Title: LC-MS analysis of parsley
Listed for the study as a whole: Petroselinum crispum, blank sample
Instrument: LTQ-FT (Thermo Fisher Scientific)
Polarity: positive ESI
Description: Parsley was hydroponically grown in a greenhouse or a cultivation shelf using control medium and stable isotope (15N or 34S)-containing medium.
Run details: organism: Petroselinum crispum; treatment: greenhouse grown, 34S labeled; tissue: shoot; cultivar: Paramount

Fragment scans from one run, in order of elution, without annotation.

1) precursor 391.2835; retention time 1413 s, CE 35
m/z & rel_int \\
148.988 & 100 \\
149.912 & 64 \\
166.937 & 17 \\
167.922 & 10 \\
230.136 & 7 \\
272.079 & 4 \\
279.087 & 30 \\
280.084 & 38 \\
287.271 & 3 \\
333.001 & 5 \\
347.281 & 13 \\
348.025 & 8 \\
364.316 & 4 \\
383.306 & 5 \\

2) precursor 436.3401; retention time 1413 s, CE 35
m/z & rel_int \\
260.103 & 1 \\
260.919 & 1 \\
273.858 & 2 \\
309.238 & 2 \\
318.052 & 1 \\
323.241 & 1 \\
338.676 & 4 \\
378.228 & 1 \\
390.446 & 13 \\
391.154 & 100 \\
400.157 & 1 \\
418.209 & 5 \\

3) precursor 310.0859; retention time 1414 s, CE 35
m/z & rel_int \\
116.881 & 2 \\
130.008 & 7 \\
130.869 & 2 \\
146.017 & 2 \\
164.040 & 27 \\
180.965 & 100 \\
235.021 & 16 \\
250.939 & 2 \\
272.082 & 3 \\
274.209 & 2 \\
281.899 & 2 \\
292.053 & 12 \\
293.054 & 3 \\
301.206 & 3 \\

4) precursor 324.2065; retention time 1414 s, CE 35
m/z & rel_int \\
195.067 & 1 \\
212.097 & 4 \\
268.124 & 100 \\
278.865 & 1 \\

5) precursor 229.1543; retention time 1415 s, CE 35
m/z & rel_int \\
69.985 & 17 \\
113.945 & 3 \\
124.013 & 8 \\
126.044 & 3 \\
128.929 & 3 \\
142.071 & 100 \\
146.996 & 3 \\
168.921 & 1 \\
170.059 & 9 \\
183.050 & 2 \\
201.107 & 2 \\
211.136 & 12 \\

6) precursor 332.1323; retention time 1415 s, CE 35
m/z & rel_int \\
108.008 & 2 \\
136.003 & 2 \\
152.035 & 6 \\
170.005 & 9 \\
314.126 & 100 \\

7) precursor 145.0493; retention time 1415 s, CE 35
m/z & rel_int \\
84.895 & 2 \\
98.907 & 28 \\
126.915 & 100 \\

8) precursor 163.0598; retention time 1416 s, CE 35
m/z & rel_int \\
72.899 & 4 \\
88.942 & 8 \\
99.020 & 5 \\
102.879 & 5 \\
106.876 & 41 \\
114.872 & 6 \\
116.993 & 100 \\
119.008 & 3 \\
121.070 & 6 \\
121.893 & 3 \\
126.985 & 8 \\
130.915 & 3 \\
134.914 & 40 \\
145.003 & 48 \\

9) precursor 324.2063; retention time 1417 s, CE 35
m/z & rel_int \\
212.044 & 4 \\
268.175 & 100 \\
279.112 & 1 \\

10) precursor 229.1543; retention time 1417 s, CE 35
m/z & rel_int \\
69.984 & 16 \\
113.935 & 4 \\
124.007 & 8 \\
126.128 & 3 \\
128.928 & 2 \\
141.974 & 100 \\
147.047 & 2 \\
170.050 & 8 \\
201.117 & 1 \\
211.068 & 12 \\

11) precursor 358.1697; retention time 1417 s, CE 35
m/z & rel_int \\
106.060 & 4 \\
109.971 & 9 \\
151.144 & 3 \\
159.981 & 2 \\
178.094 & 7 \\
196.038 & 21 \\
272.204 & 31 \\
294.739 & 5 \\
296.350 & 8 \\
298.300 & 18 \\
312.336 & 4 \\
314.103 & 20 \\
340.396 & 100 \\
341.210 & 5 \\

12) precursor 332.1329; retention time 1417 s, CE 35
m/z & rel_int \\
108.049 & 1 \\
136.006 & 2 \\
152.054 & 6 \\
170.082 & 10 \\
314.160 & 100 \\

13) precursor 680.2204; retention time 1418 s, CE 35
m/z & rel_int \\
298.792 & 48 \\
303.993 & 39 \\
340.272 & 42 \\
364.325 & 59 \\
364.993 & 100 \\
370.201 & 39 \\
370.956 & 60 \\
384.309 & 37 \\
447.427 & 48 \\
498.436 & 47 \\
511.364 & 37 \\
531.196 & 50 \\
539.417 & 91 \\
662.279 & 90 \\

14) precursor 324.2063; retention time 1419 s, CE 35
m/z & rel_int \\
195.118 & 1 \\
212.104 & 3 \\
268.121 & 100 \\
278.874 & 2 \\

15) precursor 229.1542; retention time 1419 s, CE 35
m/z & rel_int \\
69.926 & 17 \\
113.914 & 3 \\
124.061 & 7 \\
126.017 & 2 \\
128.937 & 2 \\
141.994 & 100 \\
146.854 & 4 \\
169.985 & 10 \\
193.148 & 2 \\
201.120 & 2 \\
211.059 & 11 \\

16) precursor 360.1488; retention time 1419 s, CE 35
m/z & rel_int \\
105.853 & 6 \\
212.960 & 6 \\
213.888 & 4 \\
254.894 & 3 \\
270.058 & 4 \\
272.142 & 3 \\
297.258 & 10 \\
299.297 & 26 \\
314.207 & 14 \\
318.062 & 6 \\
324.725 & 34 \\
329.925 & 3 \\
341.349 & 100 \\
343.199 & 3 \\

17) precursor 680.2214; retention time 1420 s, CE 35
m/z & rel_int \\
255.028 & 87 \\
286.909 & 27 \\
311.151 & 84 \\
346.738 & 47 \\
357.033 & 51 \\
364.739 & 100 \\
371.345 & 30 \\
454.416 & 41 \\
472.684 & 43 \\
488.162 & 32 \\
510.873 & 64 \\
630.908 & 44 \\
662.170 & 64 \\
663.197 & 60 \\

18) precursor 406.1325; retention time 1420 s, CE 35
m/z & rel_int \\
181.155 & 33 \\
227.113 & 81 \\
244.004 & 77 \\
272.028 & 11 \\
274.116 & 10 \\
277.316 & 8 \\
281.812 & 9 \\
313.771 & 11 \\
334.267 & 7 \\
343.884 & 7 \\
347.104 & 11 \\
360.878 & 10 \\
362.307 & 22 \\
387.981 & 100 \\

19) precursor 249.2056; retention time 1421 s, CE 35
m/z & rel_int \\
100.904 & 6 \\
114.927 & 24 \\
116.880 & 13 \\
132.959 & 3 \\
144.039 & 2 \\
160.122 & 2 \\
173.004 & 100 \\
175.098 & 10 \\
187.064 & 2 \\
189.178 & 3 \\
193.025 & 5 \\
203.061 & 6 \\
213.009 & 2 \\
231.068 & 26 \\

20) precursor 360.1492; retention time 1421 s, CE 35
m/z & rel_int \\
198.135 & 5 \\
259.100 & 4 \\
270.957 & 4 \\
271.995 & 5 \\
297.799 & 9 \\
300.969 & 5 \\
314.090 & 14 \\
317.025 & 6 \\
324.210 & 13 \\
325.070 & 8 \\
332.351 & 5 \\
341.317 & 100 \\
342.292 & 43 \\
351.858 & 5 \\

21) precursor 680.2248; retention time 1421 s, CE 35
m/z & rel_int \\
299.186 & 47 \\
306.825 & 33 \\
309.248 & 62 \\
310.309 & 32 \\
313.261 & 46 \\
364.850 & 100 \\
471.037 & 46 \\
472.509 & 46 \\
498.182 & 35 \\
531.001 & 49 \\
569.994 & 58 \\
621.055 & 56 \\
662.247 & 99 \\
663.132 & 33 \\

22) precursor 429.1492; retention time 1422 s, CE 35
m/z & rel_int \\
149.996 & 12 \\
267.002 & 100 \\
371.332 & 2 \\
393.138 & 4 \\
410.320 & 2 \\
411.208 & 10 \\

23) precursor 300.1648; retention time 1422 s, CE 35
m/z & rel_int \\
120.058 & 11 \\
121.053 & 19 \\
136.136 & 7 \\
199.103 & 21 \\
202.115 & 80 \\
224.239 & 7 \\
237.059 & 7 \\
254.008 & 15 \\
255.151 & 9 \\
272.189 & 8 \\
282.129 & 97 \\
282.982 & 100 \\
286.152 & 43 \\
294.297 & 11 \\

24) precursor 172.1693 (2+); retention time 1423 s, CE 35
m/z & rel_int \\
80.009 & 4 \\
82.019 & 4 \\
88.998 & 3 \\
99.975 & 6 \\
110.057 & 7 \\
111.897 & 7 \\
115.907 & 4 \\
126.084 & 29 \\
128.074 & 4 \\
129.049 & 3 \\
130.007 & 14 \\
131.044 & 14 \\
144.038 & 20 \\
154.029 & 100 \\

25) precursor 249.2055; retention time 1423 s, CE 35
m/z & rel_int \\
100.926 & 5 \\
114.843 & 34 \\
116.866 & 11 \\
123.018 & 2 \\
143.990 & 2 \\
173.016 & 100 \\
174.981 & 8 \\
187.077 & 3 \\
191.052 & 3 \\
193.121 & 2 \\
203.076 & 8 \\
220.876 & 3 \\
231.083 & 28 \\
232.096 & 2 \\

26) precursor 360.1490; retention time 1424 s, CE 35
m/z & rel_int \\
150.989 & 46 \\
196.033 & 94 \\
198.117 & 29 \\
212.990 & 37 \\
274.165 & 38 \\
288.823 & 39 \\
298.135 & 75 \\
306.254 & 32 \\
314.154 & 65 \\
315.237 & 36 \\
316.141 & 32 \\
325.132 & 37 \\
342.256 & 100 \\
343.078 & 98 \\

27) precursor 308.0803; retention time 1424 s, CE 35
m/z & rel_int \\
129.970 & 100 \\
130.994 & 9 \\
163.986 & 18 \\
170.130 & 10 \\
178.954 & 13 \\
180.023 & 9 \\
188.106 & 9 \\
233.986 & 4 \\
245.182 & 8 \\
263.093 & 8 \\
273.150 & 5 \\
290.171 & 6 \\
291.124 & 42 \\
301.227 & 4 \\

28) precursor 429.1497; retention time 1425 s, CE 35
m/z & rel_int \\
150.057 & 13 \\
267.124 & 100 \\
323.313 & 1 \\
393.364 & 2 \\
411.088 & 8 \\

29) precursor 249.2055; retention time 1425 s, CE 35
m/z & rel_int \\
100.890 & 5 \\
114.889 & 37 \\
116.913 & 10 \\
159.934 & 2 \\
173.062 & 100 \\
174.878 & 9 \\
186.914 & 3 \\
193.146 & 4 \\
202.963 & 10 \\
205.150 & 3 \\
221.053 & 2 \\
230.998 & 27 \\
232.009 & 3 \\
234.077 & 2 \\

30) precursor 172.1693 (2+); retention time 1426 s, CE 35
m/z & rel_int \\
72.006 & 6 \\
82.000 & 4 \\
89.101 & 4 \\
90.119 & 4 \\
100.118 & 6 \\
112.021 & 7 \\
125.990 & 49 \\
127.848 & 14 \\
129.988 & 18 \\
130.951 & 35 \\
143.866 & 24 \\
144.757 & 3 \\
154.033 & 100 \\
155.045 & 11 \\

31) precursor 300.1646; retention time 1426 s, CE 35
m/z & rel_int \\
120.077 & 9 \\
120.895 & 26 \\
138.073 & 8 \\
199.127 & 10 \\
202.156 & 75 \\
210.091 & 7 \\
229.286 & 9 \\
254.060 & 9 \\
255.102 & 15 \\
269.122 & 8 \\
282.085 & 100 \\
283.024 & 88 \\
284.231 & 10 \\
286.029 & 51 \\

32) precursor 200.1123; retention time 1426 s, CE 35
m/z & rel_int \\
84.024 & 10 \\
94.963 & 6 \\
97.038 & 11 \\
99.974 & 8 \\
111.965 & 6 \\
121.956 & 15 \\
139.944 & 6 \\
152.066 & 4 \\
154.088 & 17 \\
158.800 & 62 \\
164.201 & 10 \\
172.054 & 11 \\
182.172 & 73 \\
183.017 & 100 \\

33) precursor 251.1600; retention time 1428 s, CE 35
m/z & rel_int \\
116.979 & 11 \\
123.088 & 4 \\
136.020 & 3 \\
145.117 & 6 \\
174.950 & 11 \\
191.174 & 7 \\
205.021 & 11 \\
206.034 & 19 \\
207.129 & 4 \\
210.064 & 4 \\
214.972 & 5 \\
223.183 & 10 \\
233.003 & 100 \\
234.194 & 3 \\

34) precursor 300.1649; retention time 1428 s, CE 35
m/z & rel_int \\
119.987 & 7 \\
121.022 & 27 \\
136.065 & 8 \\
193.148 & 6 \\
199.043 & 17 \\
202.023 & 95 \\
239.077 & 5 \\
255.062 & 9 \\
269.215 & 7 \\
272.246 & 7 \\
281.748 & 31 \\
283.256 & 100 \\
284.213 & 12 \\
286.242 & 57 \\

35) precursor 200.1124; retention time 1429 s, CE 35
m/z & rel_int \\
83.910 & 6 \\
108.017 & 8 \\
122.072 & 13 \\
126.047 & 8 \\
136.085 & 6 \\
140.050 & 9 \\
151.994 & 10 \\
154.058 & 28 \\
156.077 & 7 \\
158.896 & 71 \\
164.068 & 13 \\
172.076 & 15 \\
181.970 & 87 \\
182.954 & 100 \\

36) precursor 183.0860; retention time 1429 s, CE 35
m/z & rel_int \\
68.986 & 4 \\
99.004 & 3 \\
110.991 & 3 \\
129.030 & 10 \\
137.032 & 1 \\
141.906 & 10 \\
147.053 & 60 \\
164.918 & 100 \\
165.966 & 3 \\

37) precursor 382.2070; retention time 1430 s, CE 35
m/z & rel_int \\
146.102 & 1 \\
148.052 & 1 \\
166.828 & 1 \\
217.817 & 5 \\
235.045 & 19 \\
235.953 & 5 \\
253.028 & 100 \\
311.218 & 1 \\
318.974 & 2 \\
336.359 & 1 \\
346.304 & 2 \\
364.077 & 6 \\
365.098 & 2 \\

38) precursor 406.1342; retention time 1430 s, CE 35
m/z & rel_int \\
180.119 & 6 \\
180.897 & 11 \\
226.035 & 6 \\
227.042 & 100 \\
244.041 & 45 \\
259.220 & 6 \\
267.254 & 6 \\
276.863 & 7 \\
319.127 & 8 \\
346.915 & 5 \\
362.072 & 5 \\
366.254 & 6 \\
370.306 & 7 \\
387.970 & 57 \\

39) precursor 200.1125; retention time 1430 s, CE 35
m/z & rel_int \\
71.937 & 9 \\
82.958 & 10 \\
95.941 & 8 \\
122.017 & 10 \\
125.016 & 6 \\
126.042 & 6 \\
128.075 & 8 \\
152.086 & 9 \\
154.034 & 13 \\
158.946 & 41 \\
163.980 & 13 \\
172.052 & 30 \\
182.009 & 90 \\
182.966 & 100 \\

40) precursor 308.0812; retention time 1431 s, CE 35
m/z & rel_int \\
130.033 & 100 \\
130.965 & 9 \\
164.085 & 24 \\
169.938 & 16 \\
179.042 & 11 \\
179.934 & 7 \\
187.929 & 18 \\
244.167 & 8 \\
244.787 & 43 \\
263.086 & 20 \\
290.339 & 6 \\
291.155 & 44 \\
292.130 & 6 \\
301.188 & 15 \\

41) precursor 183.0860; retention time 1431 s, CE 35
m/z & rel_int \\
68.975 & 4 \\
86.921 & 1 \\
98.999 & 3 \\
110.983 & 4 \\
129.030 & 11 \\
136.957 & 1 \\
141.923 & 9 \\
147.025 & 61 \\
164.973 & 100 \\
165.952 & 3 \\

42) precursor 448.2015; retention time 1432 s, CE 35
m/z & rel_int \\
162.977 & 15 \\
165.864 & 16 \\
182.057 & 62 \\
269.216 & 15 \\
296.250 & 14 \\
308.143 & 14 \\
313.128 & 16 \\
316.037 & 28 \\
329.814 & 18 \\
357.860 & 17 \\
376.125 & 20 \\
403.702 & 23 \\
430.088 & 100 \\
431.262 & 32 \\

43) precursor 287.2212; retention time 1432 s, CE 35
m/z & rel_int \\
124.008 & 14 \\
124.906 & 23 \\
174.987 & 27 \\
203.063 & 100 \\
215.143 & 20 \\
222.822 & 12 \\
225.021 & 46 \\
241.047 & 28 \\
243.090 & 19 \\
251.225 & 12 \\
259.148 & 18 \\
269.195 & 94 \\
270.184 & 33 \\
270.976 & 11 \\

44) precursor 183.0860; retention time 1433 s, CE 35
m/z & rel_int \\
86.023 & 6 \\
114.007 & 4 \\
128.060 & 6 \\
130.025 & 7 \\
138.093 & 10 \\
139.967 & 4 \\
141.912 & 14 \\
143.040 & 16 \\
148.034 & 37 \\
156.123 & 8 \\
160.940 & 5 \\
166.056 & 100 \\
167.049 & 25 \\
174.952 & 6 \\

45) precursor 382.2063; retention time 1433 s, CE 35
m/z & rel_int \\
132.017 & 4 \\
147.959 & 2 \\
218.094 & 11 \\
219.940 & 3 \\
235.073 & 17 \\
236.053 & 7 \\
253.051 & 100 \\
272.852 & 2 \\
311.296 & 2 \\
319.139 & 2 \\
322.798 & 1 \\
335.956 & 2 \\
364.118 & 9 \\
364.965 & 2 \\

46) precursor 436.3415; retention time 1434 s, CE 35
m/z & rel_int \\
149.058 & 7 \\
222.744 & 6 \\
260.326 & 3 \\
279.014 & 2 \\
291.064 & 2 \\
317.941 & 2 \\
349.052 & 2 \\
371.310 & 2 \\
376.127 & 2 \\
390.415 & 14 \\
391.073 & 100 \\
391.950 & 2 \\
418.129 & 6 \\
419.102 & 3 \\

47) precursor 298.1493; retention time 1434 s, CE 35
m/z & rel_int \\
101.009 & 24 \\
118.902 & 50 \\
165.997 & 17 \\
214.872 & 40 \\
239.080 & 10 \\
245.015 & 97 \\
252.147 & 12 \\
262.314 & 13 \\
263.069 & 100 \\
270.095 & 17 \\
280.121 & 83 \\
280.923 & 77 \\
282.129 & 45 \\
288.758 & 32 \\

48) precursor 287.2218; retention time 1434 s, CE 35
m/z & rel_int \\
175.121 & 22 \\
188.910 & 12 \\
200.967 & 10 \\
201.951 & 15 \\
203.084 & 75 \\
215.163 & 9 \\
222.950 & 16 \\
224.921 & 44 \\
231.085 & 11 \\
240.876 & 13 \\
242.266 & 20 \\
243.076 & 20 \\
259.268 & 13 \\
269.244 & 100 \\

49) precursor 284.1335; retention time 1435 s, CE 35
m/z & rel_int \\
94.992 & 15 \\
104.928 & 27 \\
109.097 & 14 \\
135.050 & 16 \\
151.962 & 18 \\
162.949 & 11 \\
230.883 & 12 \\
238.140 & 22 \\
239.191 & 13 \\
249.030 & 100 \\
266.144 & 58 \\
267.029 & 16 \\
270.016 & 48 \\
272.329 & 12 \\

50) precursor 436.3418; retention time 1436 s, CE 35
m/z & rel_int \\
127.149 & 1 \\
148.971 & 3 \\
203.977 & 1 \\
256.051 & 1 \\
260.020 & 3 \\
261.031 & 2 \\
270.086 & 1 \\
318.038 & 2 \\
371.347 & 3 \\
378.425 & 1 \\
390.995 & 100 \\
412.735 & 1 \\
418.122 & 11 \\
426.857 & 2 \\

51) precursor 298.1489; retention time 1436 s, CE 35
m/z & rel_int \\
100.984 & 29 \\
118.879 & 48 \\
166.054 & 13 \\
214.981 & 24 \\
237.200 & 8 \\
242.025 & 7 \\
245.092 & 79 \\
252.808 & 20 \\
263.080 & 88 \\
270.872 & 10 \\
279.291 & 28 \\
280.214 & 100 \\
280.923 & 52 \\
282.070 & 61 \\

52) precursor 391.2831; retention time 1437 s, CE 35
m/z & rel_int \\
148.964 & 100 \\
150.024 & 45 \\
166.993 & 21 \\
168.064 & 8 \\
230.052 & 14 \\
278.969 & 23 \\
279.974 & 34 \\
289.108 & 10 \\
291.248 & 10 \\
292.085 & 14 \\
346.157 & 8 \\
347.020 & 12 \\
374.118 & 25 \\
375.424 & 8 \\

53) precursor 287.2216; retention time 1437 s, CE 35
m/z & rel_int \\
174.834 & 23 \\
186.858 & 11 \\
197.047 & 8 \\
202.984 & 77 \\
214.974 & 10 \\
222.862 & 29 \\
225.033 & 24 \\
228.212 & 9 \\
245.032 & 12 \\
251.077 & 9 \\
259.101 & 15 \\
268.295 & 70 \\
269.142 & 100 \\
287.219 & 16 \\

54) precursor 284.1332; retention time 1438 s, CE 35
m/z & rel_int \\
94.936 & 12 \\
120.896 & 12 \\
135.073 & 9 \\
149.026 & 9 \\
152.181 & 13 \\
180.025 & 13 \\
230.939 & 10 \\
238.114 & 14 \\
239.156 & 24 \\
247.224 & 32 \\
249.099 & 100 \\
266.218 & 73 \\
267.010 & 27 \\
270.138 & 21 \\

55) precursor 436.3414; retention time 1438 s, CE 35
m/z & rel_int \\
148.899 & 3 \\
181.835 & 2 \\
186.071 & 2 \\
278.965 & 2 \\
297.169 & 2 \\
307.227 & 2 \\
374.263 & 2 \\
391.125 & 100 \\
392.072 & 2 \\
417.698 & 2 \\
418.463 & 4 \\
419.194 & 3 \\
426.910 & 2 \\
427.689 & 2 \\

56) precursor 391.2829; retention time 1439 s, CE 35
m/z & rel_int \\
148.923 & 100 \\
150.039 & 31 \\
167.000 & 22 \\
230.165 & 18 \\
259.898 & 5 \\
260.883 & 9 \\
279.123 & 17 \\
280.029 & 21 \\
333.102 & 5 \\
345.935 & 10 \\
347.308 & 9 \\
348.041 & 9 \\
374.248 & 58 \\
375.202 & 9 \\

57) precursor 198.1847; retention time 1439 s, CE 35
m/z & rel_int \\
80.968 & 45 \\
82.909 & 95 \\
93.003 & 51 \\
95.058 & 56 \\
97.020 & 100 \\
100.087 & 37 \\
107.029 & 77 \\
111.046 & 34 \\
114.056 & 33 \\
120.980 & 63 \\
128.058 & 35 \\
151.973 & 42 \\
163.088 & 25 \\
180.016 & 74 \\

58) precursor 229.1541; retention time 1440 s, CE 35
m/z & rel_int \\
69.977 & 17 \\
113.995 & 3 \\
124.009 & 8 \\
126.037 & 2 \\
128.941 & 2 \\
131.950 & 1 \\
141.972 & 100 \\
146.914 & 4 \\
170.105 & 10 \\
193.123 & 1 \\
201.140 & 1 \\
211.071 & 13 \\

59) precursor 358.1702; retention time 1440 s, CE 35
m/z & rel_int \\
102.038 & 2 \\
105.878 & 3 \\
151.017 & 30 \\
177.931 & 3 \\
196.083 & 16 \\
294.178 & 4 \\
294.995 & 6 \\
296.267 & 13 \\
297.337 & 3 \\
298.359 & 23 \\
312.921 & 4 \\
314.327 & 9 \\
340.335 & 100 \\
341.272 & 2 \\

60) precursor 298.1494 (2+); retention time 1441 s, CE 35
m/z & rel_int \\
101.001 & 19 \\
118.994 & 21 \\
211.926 & 7 \\
214.970 & 18 \\
243.812 & 8 \\
245.023 & 82 \\
254.383 & 12 \\
261.643 & 7 \\
262.931 & 100 \\
270.302 & 10 \\
279.249 & 19 \\
280.176 & 94 \\
281.093 & 30 \\
282.103 & 21 \\

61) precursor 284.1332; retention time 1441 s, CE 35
m/z & rel_int \\
94.934 & 25 \\
105.008 & 20 \\
152.036 & 24 \\
163.015 & 22 \\
230.913 & 16 \\
238.083 & 59 \\
239.180 & 21 \\
242.200 & 32 \\
247.310 & 65 \\
249.086 & 100 \\
256.043 & 21 \\
265.330 & 74 \\
266.263 & 67 \\
270.136 & 50 \\

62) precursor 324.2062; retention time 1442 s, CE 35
m/z & rel_int \\
212.121 & 3 \\
268.135 & 100 \\
279.051 & 1 \\

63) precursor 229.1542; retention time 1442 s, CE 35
m/z & rel_int \\
69.975 & 16 \\
114.109 & 4 \\
124.052 & 9 \\
126.045 & 3 \\
128.998 & 2 \\
142.008 & 100 \\
146.854 & 3 \\
169.968 & 11 \\
182.885 & 1 \\
200.989 & 2 \\
211.072 & 14 \\
212.146 & 1 \\

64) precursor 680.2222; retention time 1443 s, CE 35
m/z & rel_int \\
255.138 & 64 \\
286.904 & 40 \\
299.064 & 86 \\
307.061 & 40 \\
322.941 & 36 \\
339.038 & 73 \\
364.322 & 64 \\
365.117 & 40 \\
471.821 & 40 \\
473.103 & 42 \\
530.484 & 36 \\
644.986 & 55 \\
662.160 & 100 \\
662.827 & 70 \\

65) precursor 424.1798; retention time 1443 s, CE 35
m/z & rel_int \\
167.102 & 5 \\
173.055 & 9 \\
177.072 & 6 \\
209.030 & 9 \\
211.048 & 2 \\
226.956 & 100 \\
262.048 & 30 \\
277.100 & 1 \\
406.128 & 4 \\

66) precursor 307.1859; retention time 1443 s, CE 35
m/z & rel_int \\
129.954 & 4 \\
132.028 & 5 \\
164.060 & 17 \\
176.002 & 100 \\
205.073 & 2 \\
242.783 & 2 \\
261.085 & 9 \\
265.868 & 3 \\
270.966 & 4 \\
275.803 & 3 \\
278.803 & 2 \\
289.258 & 20 \\
298.352 & 7 \\
299.250 & 2 \\

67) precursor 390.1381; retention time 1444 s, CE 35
m/z & rel_int \\
148.007 & 2 \\
150.032 & 2 \\
192.014 & 5 \\
210.032 & 20 \\
228.063 & 14 \\
328.102 & 4 \\
372.176 & 100 \\

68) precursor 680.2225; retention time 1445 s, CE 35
m/z & rel_int \\
299.034 & 57 \\
306.812 & 38 \\
309.329 & 29 \\
322.921 & 27 \\
364.922 & 24 \\
413.871 & 24 \\
453.088 & 17 \\
470.920 & 46 \\
488.517 & 67 \\
512.845 & 16 \\
547.014 & 19 \\
548.581 & 18 \\
612.892 & 20 \\
662.610 & 100 \\

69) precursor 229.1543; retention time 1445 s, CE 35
m/z & rel_int \\
69.999 & 16 \\
113.980 & 4 \\
123.983 & 8 \\
126.052 & 3 \\
128.972 & 3 \\
141.971 & 100 \\
146.974 & 4 \\
168.800 & 1 \\
169.955 & 9 \\
183.006 & 1 \\
193.134 & 2 \\
201.050 & 2 \\
211.099 & 16 \\
212.141 & 1 \\

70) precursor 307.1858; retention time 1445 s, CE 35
m/z & rel_int \\
129.994 & 5 \\
131.884 & 5 \\
163.951 & 17 \\
176.046 & 100 \\
205.236 & 2 \\
242.810 & 2 \\
245.205 & 2 \\
247.127 & 1 \\
261.069 & 11 \\
271.129 & 3 \\
275.808 & 6 \\
289.196 & 28 \\
297.986 & 4 \\
298.753 & 3 \\

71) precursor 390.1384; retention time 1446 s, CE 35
m/z & rel_int \\
148.025 & 2 \\
150.104 & 2 \\
191.989 & 5 \\
210.050 & 19 \\
228.173 & 13 \\
328.143 & 4 \\
354.276 & 1 \\
372.174 & 100 \\

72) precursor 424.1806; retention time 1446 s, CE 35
m/z & rel_int \\
166.937 & 3 \\
172.936 & 6 \\
177.048 & 9 \\
197.077 & 1 \\
209.044 & 13 \\
227.060 & 100 \\
261.943 & 24 \\
306.007 & 3 \\
406.066 & 4 \\

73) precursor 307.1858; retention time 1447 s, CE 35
m/z & rel_int \\
130.075 & 7 \\
132.033 & 4 \\
164.068 & 16 \\
176.102 & 100 \\
242.865 & 2 \\
247.077 & 3 \\
261.095 & 13 \\
262.264 & 2 \\
265.973 & 7 \\
276.257 & 2 \\
279.192 & 2 \\
289.039 & 21 \\
290.136 & 2 \\
297.711 & 4 \\

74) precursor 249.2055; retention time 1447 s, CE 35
m/z & rel_int \\
100.908 & 6 \\
114.920 & 27 \\
116.976 & 13 \\
122.986 & 2 \\
132.896 & 3 \\
144.013 & 2 \\
172.922 & 100 \\
174.930 & 8 \\
193.039 & 2 \\
203.050 & 4 \\
204.096 & 4 \\
204.982 & 2 \\
221.043 & 4 \\
230.954 & 30 \\

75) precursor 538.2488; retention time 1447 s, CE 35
m/z & rel_int \\
167.133 & 17 \\
209.087 & 34 \\
213.226 & 12 \\
226.999 & 100 \\
283.272 & 14 \\
290.937 & 23 \\
291.872 & 12 \\
375.724 & 40 \\
406.973 & 11 \\
409.089 & 11 \\
419.970 & 12 \\
478.350 & 10 \\
492.313 & 40 \\
521.218 & 61 \\

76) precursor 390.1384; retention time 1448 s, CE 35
m/z & rel_int \\
148.054 & 3 \\
150.029 & 2 \\
192.096 & 5 \\
210.080 & 19 \\
228.047 & 15 \\
328.228 & 4 \\
330.222 & 1 \\
354.180 & 1 \\
372.118 & 100 \\

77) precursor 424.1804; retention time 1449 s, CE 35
m/z & rel_int \\
167.042 & 7 \\
172.881 & 10 \\
176.957 & 7 \\
180.171 & 2 \\
209.054 & 17 \\
227.034 & 100 \\
262.098 & 28 \\
306.026 & 4 \\
338.320 & 1 \\
377.954 & 2 \\
380.124 & 1 \\
406.267 & 1 \\

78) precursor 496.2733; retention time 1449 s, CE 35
m/z & rel_int \\
163.006 & 25 \\
166.994 & 37 \\
312.061 & 45 \\
315.791 & 29 \\
316.858 & 16 \\
334.112 & 25 \\
346.027 & 12 \\
347.021 & 37 \\
350.163 & 20 \\
378.170 & 22 \\
405.017 & 32 \\
415.461 & 20 \\
452.359 & 14 \\
478.027 & 100 \\

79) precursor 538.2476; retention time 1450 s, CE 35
m/z & rel_int \\
209.091 & 16 \\
227.096 & 100 \\
282.970 & 20 \\
293.984 & 48 \\
312.825 & 12 \\
354.131 & 25 \\
375.313 & 19 \\
375.990 & 16 \\
397.935 & 21 \\
406.898 & 23 \\
439.897 & 11 \\
520.039 & 34 \\
521.222 & 22 \\
522.381 & 23 \\

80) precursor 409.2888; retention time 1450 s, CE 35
m/z & rel_int \\
133.055 & 18 \\
162.871 & 13 \\
184.938 & 18 \\
248.886 & 49 \\
267.012 & 15 \\
280.146 & 72 \\
293.097 & 68 \\
307.123 & 16 \\
331.146 & 15 \\
351.369 & 23 \\
352.310 & 23 \\
365.203 & 45 \\
393.158 & 100 \\
402.359 & 29 \\

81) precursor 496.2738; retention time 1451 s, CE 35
m/z & rel_int \\
162.854 & 20 \\
167.134 & 36 \\
184.984 & 13 \\
311.730 & 40 \\
315.358 & 14 \\
320.140 & 11 \\
334.299 & 15 \\
346.999 & 21 \\
355.963 & 10 \\
425.310 & 13 \\
451.906 & 12 \\
460.292 & 18 \\
477.934 & 100 \\
478.920 & 14 \\

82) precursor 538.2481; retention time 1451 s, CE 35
m/z & rel_int \\
167.133 & 27 \\
177.203 & 16 \\
195.209 & 13 \\
209.216 & 18 \\
227.131 & 100 \\
291.232 & 13 \\
293.985 & 12 \\
300.113 & 12 \\
359.027 & 13 \\
375.133 & 19 \\
406.931 & 47 \\
409.390 & 15 \\
494.340 & 13 \\
520.084 & 24 \\

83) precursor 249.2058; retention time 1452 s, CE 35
m/z & rel_int \\
116.991 & 12 \\
123.093 & 3 \\
143.896 & 2 \\
148.986 & 3 \\
161.107 & 3 \\
173.110 & 100 \\
174.921 & 7 \\
189.003 & 3 \\
190.019 & 3 \\
203.046 & 6 \\
204.152 & 9 \\
221.082 & 7 \\
231.027 & 32 \\
232.081 & 6 \\

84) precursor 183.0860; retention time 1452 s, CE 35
m/z & rel_int \\
68.905 & 4 \\
87.006 & 1 \\
98.996 & 2 \\
111.016 & 4 \\
129.032 & 10 \\
136.995 & 2 \\
141.844 & 10 \\
147.081 & 61 \\
164.967 & 100 \\
165.953 & 6 \\

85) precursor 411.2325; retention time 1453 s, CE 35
m/z & rel_int \\
132.127 & 19 \\
187.181 & 18 \\
249.012 & 58 \\
280.182 & 93 \\
281.993 & 14 \\
292.366 & 36 \\
293.167 & 59 \\
310.208 & 54 \\
350.925 & 26 \\
351.950 & 15 \\
367.250 & 17 \\
369.356 & 17 \\
393.205 & 100 \\
395.872 & 15 \\

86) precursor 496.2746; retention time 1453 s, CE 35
m/z & rel_int \\
167.054 & 32 \\
236.862 & 30 \\
274.964 & 21 \\
298.017 & 17 \\
311.167 & 33 \\
311.860 & 41 \\
320.171 & 16 \\
347.268 & 26 \\
367.946 & 23 \\
378.294 & 44 \\
398.216 & 20 \\
452.156 & 20 \\
478.060 & 100 \\
479.086 & 27 \\

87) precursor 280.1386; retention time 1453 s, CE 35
m/z & rel_int \\
100.042 & 34 \\
118.045 & 100 \\
164.998 & 6 \\
193.228 & 4 \\
197.908 & 3 \\
204.055 & 5 \\
206.148 & 3 \\
221.171 & 52 \\
221.985 & 4 \\
236.112 & 5 \\
249.109 & 7 \\
262.040 & 18 \\
263.010 & 4 \\
265.003 & 8 \\

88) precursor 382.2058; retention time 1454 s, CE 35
m/z & rel_int \\
132.081 & 100 \\
203.828 & 2 \\
221.867 & 3 \\
250.728 & 3 \\
253.011 & 3 \\
310.241 & 4 \\
311.782 & 2 \\
324.228 & 4 \\
338.184 & 9 \\
339.263 & 2 \\
352.310 & 3 \\
355.198 & 4 \\
366.018 & 14 \\
367.113 & 7 \\

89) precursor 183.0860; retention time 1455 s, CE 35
m/z & rel_int \\
68.945 & 3 \\
98.983 & 3 \\
110.925 & 3 \\
128.932 & 12 \\
137.004 & 2 \\
141.851 & 10 \\
146.944 & 64 \\
164.956 & 100 \\
166.051 & 6 \\

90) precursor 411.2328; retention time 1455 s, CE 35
m/z & rel_int \\
131.917 & 14 \\
142.108 & 14 \\
203.147 & 11 \\
280.154 & 90 \\
292.858 & 35 \\
311.172 & 19 \\
351.375 & 20 \\
352.100 & 15 \\
367.101 & 28 \\
369.250 & 11 \\
375.260 & 13 \\
393.312 & 100 \\
394.195 & 13 \\
395.923 & 63 \\

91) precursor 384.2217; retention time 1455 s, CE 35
m/z & rel_int \\
132.060 & 100 \\
209.226 & 3 \\
222.129 & 2 \\
252.961 & 4 \\
282.254 & 8 \\
298.978 & 2 \\
326.294 & 1 \\
337.966 & 5 \\
355.145 & 2 \\
356.419 & 1 \\
366.108 & 6 \\
367.212 & 2 \\
369.023 & 1 \\
374.801 & 2 \\
